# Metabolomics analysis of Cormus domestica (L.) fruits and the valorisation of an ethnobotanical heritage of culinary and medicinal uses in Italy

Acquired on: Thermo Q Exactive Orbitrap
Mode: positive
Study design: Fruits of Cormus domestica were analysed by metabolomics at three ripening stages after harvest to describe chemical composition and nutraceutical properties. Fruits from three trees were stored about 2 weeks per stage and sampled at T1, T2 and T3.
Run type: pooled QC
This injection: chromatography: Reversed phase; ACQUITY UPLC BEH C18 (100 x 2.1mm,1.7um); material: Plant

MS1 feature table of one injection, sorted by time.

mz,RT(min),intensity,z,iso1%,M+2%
508.5813,10.99,1.9e6,1,40,-
427.3390,10.99,1.4e6,1,26,-
383.3129,11.00,1.1e6,-,-,-
381.2973,11.01,2.0e6,1,20,-
367.2154,11.02,1.6e6,-,-,-
321.2100,11.02,1.5e6,-,-,-
395.2143,11.02,1.1e6,-,-,-
327.2270,11.02,1.1e6,-,-,-
353.2361,11.02,2.5e6,-,-,-
640.5867,11.02,1.1e6,1,46,-
464.3730,11.03,8.9e6,1,31,6
819.5167,11.03,1.1e6,-,-,-
163.0387,11.03,9.3e6,1,9,-
181.0493,11.03,8.1e6,1,9,-
475.2361,11.03,6.4e6,1,25,-
279.1589,11.03,5.7e6,1,16,-
422.3260,11.03,2.5e6,1,27,-
499.2027,11.03,2.4e6,1,30,52
507.2624,11.03,2.0e6,-,-,-
167.0337,11.03,2.0e6,-,-,-
121.0283,11.03,1.9e6,-,-,-
103.3153,11.03,1.6e6,-,-,-
410.2574,11.03,1.6e6,2,43,-
113.1322,11.03,1.5e6,-,-,-
478.3885,11.03,1.5e6,1,31,-
549.2406,11.03,1.5e6,1,29,-
491.2849,11.03,1.3e6,1,41,-
89.2799,11.03,1.2e6,-,-,-
491.2089,11.03,1.1e6,-,-,-
71.0856,11.03,1.1e6,-,-,-
459.2580,11.03,1.1e6,-,-,-
89.2816,11.03,1.1e6,-,-,-
439.3570,11.04,1.9e6,1,41,-
400.2721,11.04,1.8e6,2,33,-
461.2845,11.05,7.7e6,1,24,-
455.2675,11.05,7.0e6,1,19,-
143.0701,11.05,2.2e6,-,-,-
479.2340,11.05,2.0e6,1,19,38
439.2899,11.05,1.5e6,-,-,-
175.0963,11.05,1.2e6,-,-,-
273.2058,11.05,1.1e6,-,-,-
409.2710,11.05,8.1e6,1,27,8
432.3679,11.05,5.1e6,1,28,-
259.1902,11.05,4.2e6,1,16,-
430.3886,11.05,4.2e6,1,29,-
400.3415,11.05,3.7e6,1,20,-
402.3578,11.05,2.8e6,-,-,-
145.0493,11.05,2.5e6,-,-,-
101.0596,11.05,1.4e6,-,-,-
98.3231,11.05,1.4e6,-,-,-
781.5434,11.06,1.8e6,1,49,-
737.5170,11.06,3.2e6,1,41,-
647.1652,11.06,1.1e6,1,52,-
693.4909,11.07,3.8e6,1,38,-
732.5616,11.07,1.2e6,1,39,-
649.4647,11.07,4.6e6,1,44,11
688.5355,11.07,1.2e6,1,43,-
644.5092,11.08,1.3e6,1,49,-
605.4383,11.09,6.5e6,1,38,-
473.3597,11.09,2.3e6,1,32,-
600.4834,11.09,1.4e6,1,32,-
561.4123,11.09,6.1e6,1,35,7
517.3861,11.09,4.8e6,1,33,-
536.6124,11.10,2.0e6,1,41,-
338.3414,11.10,1.3e6,-,-,-
449.2893,11.11,7.0e6,1,27,-
141.9584,11.11,1.2e6,-,-,-
861.5480,11.11,1.1e6,1,59,-
539.2589,11.11,1.0e6,-,-,-
338.2839,11.11,1.2e6,1,37,-
487.2453,11.11,1.1e6,1,33,-
668.6180,11.13,1.2e6,1,47,-
145.0494,11.17,2.2e6,-,-,-
324.3259,11.19,5.1e6,1,25,-
346.3078,11.19,3.5e6,1,19,-
149.0230,11.19,2.1e6,-,-,-
141.9584,11.21,1.2e6,-,-,-
149.0230,11.22,2.1e6,-,-,-
145.0493,11.22,2.0e6,-,-,-
350.3415,11.24,1.5e6,1,24,-
312.3259,11.25,2.4e6,1,25,-
149.0230,11.25,2.3e6,-,-,-
145.0494,11.25,2.1e6,-,-,-
419.3147,11.25,9.3e6,1,28,4
442.3006,11.25,8.5e6,-,-,-
464.3731,11.25,1.8e6,1,32,-
334.3078,11.25,1.8e6,-,-,-
141.9583,11.25,1.1e6,-,-,-
478.3887,11.26,2.3e6,-,-,-
355.2519,11.26,1.1e6,-,-,-
457.2710,11.27,1.9e6,-,-,-
553.4071,11.27,1.3e6,1,32,-
443.3036,11.27,1.4e6,-,-,-
579.4227,11.31,2.3e6,1,30,-
383.3991,11.31,1.1e6,1,24,-
376.2973,11.31,1.4e6,1,37,-
441.3723,11.32,2.9e6,1,28,-
141.9583,11.32,1.1e6,-,-,-
455.3127,11.35,3.7e6,1,30,-
905.7560,11.35,3.1e6,-,-,-
145.0493,11.35,1.7e6,-,-,-
203.0488,11.36,1.9e6,-,-,-
906.7594,11.39,1.9e6,-,-,-
141.9584,11.40,1.1e6,-,-,-
204.0558,11.42,6.6e6,-,-,-
203.0488,11.42,1.5e6,-,-,-
469.3858,11.43,1.2e6,-,-,-
145.0494,11.44,1.7e6,-,-,-
425.3597,11.44,1.1e6,-,-,-
149.0230,11.48,1.8e6,-,-,-
427.3779,11.49,7.1e6,1,29,-
465.3337,11.49,2.9e6,1,31,-
444.4044,11.49,2.2e6,1,29,-
472.4356,11.49,1.5e6,1,33,-
141.9583,11.49,1.1e6,-,-,-
162.9915,11.49,1.0e6,-,-,-
352.3571,11.50,2.3e6,1,24,-
374.3390,11.50,1.8e6,1,29,-
407.3492,11.50,1.8e6,1,26,-
536.1648,11.51,1.5e6,1,53,26
145.0494,11.51,1.9e6,-,-,-
469.3285,11.53,3.3e6,1,35,-
447.3443,11.53,3.4e6,1,28,-
433.3648,11.53,2.6e6,1,22,-
206.0714,11.54,1.4e6,-,-,-
141.9584,11.54,1.1e6,-,-,-
427.3779,11.56,4.1e6,1,30,-
394.3464,11.56,3.5e6,1,29,-
465.3337,11.56,1.7e6,1,29,-
149.0230,11.56,1.5e6,-,-,-
429.3723,11.58,2.4e6,1,28,-
162.9915,11.58,1.0e6,-,-,-
441.3334,11.59,2.2e6,1,34,-
145.0494,11.61,2.1e6,-,-,-
368.3884,11.61,1.7e6,1,26,-
390.3702,11.61,1.2e6,1,27,-
141.9583,11.62,1.1e6,-,-,-
304.2998,11.65,1.7e6,-,-,-
469.3284,11.71,1.9e6,1,26,-
149.0230,11.71,1.6e6,-,-,-
145.0494,11.71,1.7e6,-,-,-
141.9583,11.72,1.0e6,-,-,-
615.1393,11.72,1.4e6,1,58,34
610.1839,11.73,5.4e6,1,61,39
631.5743,11.77,1.3e6,1,40,-
599.4277,11.78,6.6e6,1,38,8
145.0493,11.80,1.8e6,-,-,-
657.5057,11.84,1.4e6,1,45,-
241.1407,11.84,1.3e6,-,-,-
149.0230,11.91,1.6e6,-,-,-
684.2025,11.92,2.4e6,1,64,47
149.0230,11.95,1.2e6,-,-,-
162.9915,11.95,1.0e6,-,-,-
585.3547,12.00,5.2e6,1,43,10
631.3508,12.00,1.8e6,1,47,-
193.0129,12.00,1.7e6,-,-,-
149.0230,12.00,1.4e6,-,-,-
606.4722,12.01,9.1e6,1,40,9
637.3681,12.01,8.4e6,1,36,9
592.4566,12.01,6.7e6,1,37,8
620.4881,12.01,2.8e6,1,38,-
305.1383,12.01,2.2e6,1,16,-
225.0392,12.01,1.9e6,-,-,-
705.3556,12.01,1.5e6,1,32,-
337.1642,12.01,1.4e6,1,25,-
341.2159,12.01,1.4e6,2,37,-
959.6569,12.01,1.3e6,1,60,-
165.0181,12.01,1.1e6,-,-,-
325.2028,12.01,1.1e6,2,37,-
492.4407,12.02,2.9e6,1,35,-
1043.7877,12.02,1.8e6,1,70,-
663.4529,12.03,6.5e6,1,48,11
722.5265,12.03,5.5e6,1,51,15
708.5110,12.03,2.3e6,1,55,-
475.4139,12.03,1.2e6,1,32,-
513.3700,12.03,3.1e6,1,34,-
736.5420,12.03,2.1e6,1,56,-
145.0494,12.03,1.7e6,-,-,-
149.0064,12.03,1.0e6,-,-,-
901.7246,12.05,6.9e6,1,62,-
149.0230,12.05,1.6e6,-,-,-
917.6984,12.07,1.3e6,1,69,26
162.9915,12.09,1.0e6,-,-,-
463.4481,12.10,1.2e6,-,-,-
877.7246,12.12,3.7e6,-,-,-
205.0569,12.13,1.3e6,-,-,-
878.7279,12.14,2.1e6,1,34,-
758.5688,12.15,1.8e6,1,52,-
780.5507,12.15,1.7e6,1,42,-
716.5220,12.16,1.5e6,1,45,-
738.5038,12.17,1.4e6,1,42,-
145.0494,12.19,1.4e6,-,-,-
131.1622,12.19,1.4e6,-,-,-
239.1251,12.21,1.6e6,-,-,-
424.8963,12.28,2.7e6,-,-,-
272.9442,12.28,1.1e6,-,-,-
145.0494,12.29,1.5e6,-,-,-
149.0230,12.31,1.9e6,-,-,-
225.0342,12.33,1.7e6,-,-,-
217.0680,12.34,1.1e6,-,-,-
